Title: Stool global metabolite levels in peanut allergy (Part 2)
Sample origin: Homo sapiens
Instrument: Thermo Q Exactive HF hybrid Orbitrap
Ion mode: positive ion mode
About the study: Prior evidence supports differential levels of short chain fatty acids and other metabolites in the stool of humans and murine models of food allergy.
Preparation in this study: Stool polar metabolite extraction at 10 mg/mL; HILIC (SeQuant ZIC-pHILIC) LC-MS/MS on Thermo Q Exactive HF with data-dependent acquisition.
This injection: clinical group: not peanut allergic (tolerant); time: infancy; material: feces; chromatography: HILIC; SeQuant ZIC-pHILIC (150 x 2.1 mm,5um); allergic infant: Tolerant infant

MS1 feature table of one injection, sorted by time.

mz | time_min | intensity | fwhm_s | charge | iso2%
246.1071 | 8.46 | 1.5e5 | 11 | - | -
278.1219 | 8.46 | 1.4e5 | 21 | - | -
227.1127 | 8.46 | 1.3e5 | 19 | - | -
288.1093 | 8.46 | 1.3e5 | 37 | - | -
219.1331 | 8.46 | 1.3e5 | 25 | - | -
198.0219 | 8.49 | 1.3e5 | 12 | - | -
246.1094 | 8.49 | 1.0e5 | 20 | - | -
207.0805 | 8.51 | 2.6e5 | 8 | - | -
306.1894 | 8.51 | 2.4e5 | 18 | 1 | -
152.1284 | 8.51 | 2.3e5 | 47 | - | -
420.1455 | 8.51 | 2.1e5 | 22 | 1 | -
150.0765 | 8.51 | 1.8e5 | 11 | - | -
415.1895 | 8.51 | 1.3e5 | 7 | - | -
198.0768 | 8.51 | 1.1e5 | 8 | - | -
254.1142 | 8.51 | 1.1e5 | 11 | - | -
342.2007 | 8.51 | 1.0e5 | 11 | - | -
332.1833 | 8.51 | 9.9e4 | 17 | - | -
144.0659 | 8.53 | 4.9e5 | 22 | - | -
168.0872 | 8.53 | 1.7e5 | 6 | - | -
236.1140 | 8.53 | 1.6e5 | 21 | - | -
171.1497 | 8.53 | 1.4e5 | 6 | - | -
188.0919 | 8.53 | 1.2e5 | 26 | - | -
260.0685 | 8.53 | 1.1e5 | 7 | - | -
415.1943 | 8.53 | 1.0e5 | 9 | - | -
219.1067 | 8.53 | 9.8e4 | 13 | - | -
420.1495 | 8.55 | 2.7e5 | 15 | 1 | -
398.1676 | 8.55 | 2.1e5 | 20 | - | -
96.0451 | 8.55 | 1.6e5 | 13 | - | -
245.1873 | 8.55 | 1.5e5 | 12 | - | -
245.0951 | 8.55 | 1.5e5 | 13 | - | -
314.1607 | 8.55 | 1.2e5 | 15 | - | -
166.0868 | 8.55 | 1.1e5 | 28 | - | -
297.1493 | 8.55 | 1.0e5 | 11 | - | -
277.1770 | 8.57 | 6.1e5 | 22 | 1 | -
308.1510 | 8.57 | 4.5e5 | 22 | - | -
153.0410 | 8.57 | 3.6e5 | 17 | - | -
207.0797 | 8.57 | 2.6e5 | 13 | - | -
327.1680 | 8.57 | 2.2e5 | 36 | - | -
275.1222 | 8.57 | 2.1e5 | 25 | - | -
192.0873 | 8.57 | 2.0e5 | 9 | - | -
170.0427 | 8.57 | 1.6e5 | 12 | - | -
172.0720 | 8.57 | 1.4e5 | 19 | - | -
227.1399 | 8.57 | 1.3e5 | 14 | - | -
231.1161 | 8.57 | 1.1e5 | 29 | - | -
180.0448 | 8.57 | 1.1e5 | 26 | - | -
148.0971 | 8.59 | 5.6e5 | 29 | - | -
131.7417 | 8.59 | 5.5e5 | 21 | - | -
144.9825 | 8.59 | 4.7e5 | 41 | - | -
221.0931 | 8.59 | 2.9e5 | 19 | - | -
465.1673 | 8.59 | 2.7e5 | 14 | - | -
126.0553 | 8.59 | 2.6e5 | 13 | - | -
266.0732 | 8.59 | 2.5e5 | 14 | - | -
272.1226 | 8.59 | 2.1e5 | 19 | - | -
288.1060 | 8.59 | 1.6e5 | 45 | - | -
220.1361 | 8.59 | 1.4e5 | 11 | - | -
198.0875 | 8.59 | 1.4e5 | 6 | - | -
231.1336 | 8.59 | 1.2e5 | 10 | - | -
290.1216 | 8.59 | 1.2e5 | 11 | - | -
131.0455 | 8.59 | 1.1e5 | 17 | - | -
289.2050 | 8.59 | 1.1e5 | 33 | - | -
326.1724 | 8.59 | 1.0e5 | 6 | - | -
225.0860 | 8.59 | 1.0e5 | 7 | - | -
369.2560 | 8.59 | 1.0e5 | 22 | - | -
327.1648 | 8.61 | 2.9e5 | 16 | - | -
272.1254 | 8.61 | 2.8e5 | 19 | - | -
156.0772 | 8.61 | 2.7e5 | 11 | - | -
221.0912 | 8.61 | 2.7e5 | 19 | - | -
335.1119 | 8.61 | 2.5e5 | 13 | - | -
186.1131 | 8.61 | 2.1e5 | 11 | - | -
234.0760 | 8.61 | 2.0e5 | 37 | 1 | -
365.1576 | 8.61 | 1.9e5 | 16 | - | -
227.1378 | 8.61 | 1.6e5 | 10 | - | -
188.1118 | 8.61 | 1.3e5 | 4 | - | -
212.0641 | 8.61 | 1.3e5 | 14 | - | -
218.1748 | 8.61 | 1.2e5 | 16 | - | -
132.1359 | 8.61 | 1.2e5 | 7 | - | -
302.2055 | 8.61 | 1.1e5 | 15 | - | -
131.6302 | 8.61 | 1.0e5 | 17 | - | -
379.1914 | 8.65 | 5.8e5 | 18 | - | -
216.0971 | 8.65 | 5.3e5 | 19 | - | -
132.1308 | 8.65 | 5.1e5 | 6 | - | -
206.1379 | 8.65 | 3.6e5 | 10 | - | -
331.2358 | 8.65 | 2.9e5 | 28 | - | -
188.0921 | 8.65 | 2.3e5 | 7 | - | -
264.1579 | 8.65 | 2.1e5 | 18 | - | -
266.0760 | 8.65 | 2.0e5 | 12 | - | -
228.0856 | 8.65 | 1.9e5 | 17 | - | -
97.9919 | 8.65 | 1.5e5 | 20 | - | -
180.1601 | 8.65 | 1.5e5 | 16 | - | -
302.1334 | 8.65 | 1.2e5 | 13 | - | -
216.0987 | 8.67 | 6.3e5 | 18 | - | -
204.1335 | 8.67 | 5.0e5 | 15 | - | -
115.0950 | 8.67 | 4.1e5 | 18 | - | -
162.1128 | 8.67 | 3.0e5 | 17 | - | -
368.2557 | 8.67 | 2.8e5 | 85 | - | -
264.1603 | 8.67 | 2.3e5 | 13 | - | -
234.0781 | 8.67 | 2.2e5 | 37 | - | -
365.1533 | 8.67 | 1.8e5 | 22 | - | -
228.0875 | 8.67 | 1.6e5 | 17 | - | -
74.0972 | 8.67 | 1.6e5 | 8 | - | -
130.0613 | 8.67 | 1.3e5 | 15 | - | -
206.1396 | 8.69 | 4.0e5 | 13 | - | -
131.7432 | 8.69 | 3.9e5 | 17 | - | -
132.4625 | 8.69 | 3.7e5 | 12 | - | -
275.1248 | 8.69 | 3.6e5 | 23 | - | -
331.2322 | 8.69 | 3.5e5 | 25 | 1 | -
256.1280 | 8.69 | 3.5e5 | 17 | - | -
173.0561 | 8.69 | 3.2e5 | 17 | - | -
335.1087 | 8.69 | 2.5e5 | 16 | - | -
224.6123 | 8.69 | 2.0e5 | 12 | - | -
332.1813 | 8.69 | 1.3e5 | 13 | - | -
204.1353 | 8.72 | 3.4e5 | 22 | - | -
88.0765 | 8.72 | 2.8e5 | 8 | - | -
203.1030 | 8.72 | 2.8e5 | 15 | - | -
130.0501 | 8.72 | 2.6e5 | 10 | - | -
174.0768 | 8.72 | 2.5e5 | 9 | - | -
319.0992 | 8.72 | 2.0e5 | 6 | - | -
159.0768 | 8.72 | 1.8e5 | 18 | - | -
166.1208 | 8.72 | 1.7e5 | 17 | - | -
198.0882 | 8.72 | 1.5e5 | 9 | - | -
231.1701 | 8.72 | 1.5e5 | 28 | - | -
162.0764 | 8.72 | 1.4e5 | 32 | - | -
262.1030 | 8.72 | 1.3e5 | 6 | - | -
96.2260 | 8.72 | 1.1e5 | 13 | - | -
184.0610 | 8.74 | 5.6e5 | 14 | - | -
256.1302 | 8.74 | 5.0e5 | 14 | - | -
132.1574 | 8.74 | 4.7e5 | 11 | - | -
175.0713 | 8.74 | 4.3e5 | 16 | - | -
423.2145 | 8.74 | 4.2e5 | 21 | - | -
131.7701 | 8.74 | 3.4e5 | 17 | - | -
132.4354 | 8.74 | 2.6e5 | 18 | - | -
234.0981 | 8.74 | 1.6e5 | 18 | - | -
81.0454 | 8.74 | 1.6e5 | 9 | - | -
257.1250 | 8.74 | 1.5e5 | 11 | - | -
132.1956 | 8.74 | 1.3e5 | 12 | - | -
212.0648 | 8.74 | 1.3e5 | 12 | - | -
171.1020 | 8.74 | 1.3e5 | 12 | - | -
318.1649 | 8.74 | 1.3e5 | 8 | - | -
146.9806 | 8.74 | 1.3e5 | 12 | - | -
128.0706 | 8.74 | 1.2e5 | 15 | - | -
184.4850 | 8.74 | 1.1e5 | 6 | - | -
200.0919 | 8.74 | 1.1e5 | 18 | - | -
132.0865 | 8.77 | 5.3e5 | 15 | - | -
132.1177 | 8.77 | 4.4e5 | 18 | - | -
423.2179 | 8.77 | 3.7e5 | 20 | 1 | -
132.1196 | 8.77 | 3.0e5 | 18 | - | -
175.0720 | 8.77 | 2.7e5 | 12 | - | -
178.0904 | 8.77 | 2.4e5 | 15 | - | -
128.0537 | 8.77 | 2.2e5 | 15 | - | -
225.6202 | 8.77 | 2.2e5 | 15 | - | -
361.2426 | 8.77 | 1.6e5 | 26 | - | -
221.1124 | 8.77 | 1.5e5 | 25 | - | -
273.1627 | 8.77 | 1.4e5 | 21 | - | -
86.3656 | 8.77 | 1.1e5 | 11 | - | -
132.4640 | 8.80 | 3.7e5 | 11 | - | -
118.0504 | 8.80 | 3.6e5 | 12 | - | -
199.0682 | 8.80 | 3.0e5 | 13 | - | -
195.1137 | 8.80 | 2.3e5 | 6 | - | -
206.1014 | 8.80 | 1.9e5 | 14 | - | -
217.0688 | 8.80 | 1.6e5 | 8 | - | -
97.9920 | 8.80 | 1.4e5 | 23 | - | -
324.1302 | 8.80 | 1.3e5 | 22 | - | -
248.1397 | 8.80 | 1.1e5 | 12 | - | -
392.1682 | 8.80 | 1.1e5 | 15 | - | -
314.1424 | 8.80 | 1.0e5 | 14 | - | -
203.1026 | 8.83 | 2.9e5 | 16 | - | -
347.0967 | 8.83 | 2.2e5 | 14 | - | -
214.0918 | 8.83 | 2.0e5 | 30 | - | -
95.0497 | 8.83 | 1.5e5 | 10 | - | -
231.0970 | 8.83 | 1.4e5 | 18 | - | -
263.1604 | 8.83 | 1.1e5 | 11 | - | -
173.1163 | 8.83 | 1.1e5 | 23 | - | -
280.1405 | 8.83 | 1.0e5 | 12 | - | -
301.1381 | 8.83 | 1.0e5 | 8 | - | -
329.0844 | 8.83 | 1.0e5 | 17 | - | -
239.1381 | 8.83 | 1.0e5 | 25 | - | -
323.1453 | 8.83 | 9.8e4 | 14 | - | -
113.0602 | 8.85 | 5.4e5 | 10 | - | -
100.0397 | 8.85 | 3.6e5 | 12 | - | -
149.1177 | 8.85 | 3.4e5 | 58 | - | -
146.0814 | 8.85 | 3.2e5 | 13 | - | -
190.1261 | 8.85 | 3.0e5 | 18 | - | -
199.0695 | 8.85 | 2.8e5 | 12 | - | -
213.0987 | 8.85 | 2.6e5 | 39 | - | -
190.0770 | 8.85 | 2.4e5 | 15 | - | -
114.0666 | 8.85 | 2.3e5 | 16 | - | -
300.3386 | 8.85 | 1.9e5 | 18 | - | -
258.0961 | 8.85 | 1.7e5 | 19 | - | -
258.0984 | 8.85 | 1.7e5 | 14 | - | -
260.1230 | 8.85 | 1.6e5 | 16 | - | -
392.1640 | 8.85 | 1.5e5 | 15 | - | -
231.0986 | 8.85 | 1.3e5 | 13 | - | -
260.1254 | 8.85 | 1.3e5 | 22 | - | -
324.1271 | 8.85 | 1.1e5 | 27 | - | -
368.7573 | 8.85 | 1.1e5 | 16 | - | -
400.1740 | 8.85 | 1.0e5 | 13 | - | -
131.0707 | 8.87 | 2.7e5 | 9 | - | -
100.0401 | 8.87 | 2.4e5 | 15 | - | -
288.2044 | 8.87 | 1.7e5 | 8 | - | -
203.0534 | 8.87 | 1.7e5 | 17 | - | -
